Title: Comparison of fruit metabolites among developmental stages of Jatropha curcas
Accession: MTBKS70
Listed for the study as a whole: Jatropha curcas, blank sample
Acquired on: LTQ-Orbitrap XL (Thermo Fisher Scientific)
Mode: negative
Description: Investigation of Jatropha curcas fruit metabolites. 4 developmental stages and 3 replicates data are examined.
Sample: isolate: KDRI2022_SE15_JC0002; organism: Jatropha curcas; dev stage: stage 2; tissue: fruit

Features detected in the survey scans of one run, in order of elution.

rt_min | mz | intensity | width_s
31.65 | 433.226 | 1.2e5 | 26
31.65 | 447.259 | 1.0e5 | 12
31.68 | 325.183 | 2.5e5 | 65
31.71 | 327.217 | 6.4e5 | 19
31.71 | 621.635 | 1.6e5 | 56
31.71 | 242.176 | 1.6e5 | 9
31.80 | 1243.275 | 2.6e5 | 38
31.80 | 621.134 | 2.1e5 | 61
31.80 | 519.235 | 1.2e5 | 12
31.88 | 325.201 | 1.6e5 | 12
31.94 | 280.982 | 1.0e6 | 12
31.94 | 578.308 | 2.9e5 | 10
32.03 | 481.243 | 9.6e5 | 11
32.06 | 1273.285 | 2.0e5 | 40
32.06 | 1320.650 | 1.9e5 | 277
32.06 | 227.128 | 1.7e5 | 11
32.06 | 636.640 | 1.4e5 | 18
32.09 | 620.126 | 1.4e5 | 32
32.09 | 1241.259 | 1.2e5 | 32
32.12 | 541.264 | 1.4e5 | 11
32.14 | 573.290 | 2.6e5 | 9
32.20 | 636.139 | 1.6e5 | 40
32.29 | 593.262 | 2.5e5 | 12
32.38 | 492.271 | 3.4e5 | 9
32.41 | 152.996 | 3.4e5 | 48
32.50 | 465.224 | 4.0e5 | 12
32.50 | 629.131 | 1.4e5 | 32
32.56 | 600.200 | 1.1e5 | 9
32.58 | 568.070 | 9.8e5 | 401
32.58 | 629.222 | 3.1e5 | 16
32.58 | 471.060 | 1.7e5 | 9
32.61 | 213.149 | 2.0e5 | 12
32.64 | 793.232 | 1.2e5 | 14
32.67 | 361.178 | 1.1e5 | 9
32.70 | 674.310 | 2.0e5 | 11
32.70 | 545.169 | 1.1e5 | 12
32.73 | 1401.295 | 1.0e5 | 9
32.82 | 345.227 | 1.8e5 | 16
32.82 | 385.222 | 1.7e5 | 7
32.85 | 459.201 | 2.1e5 | 9
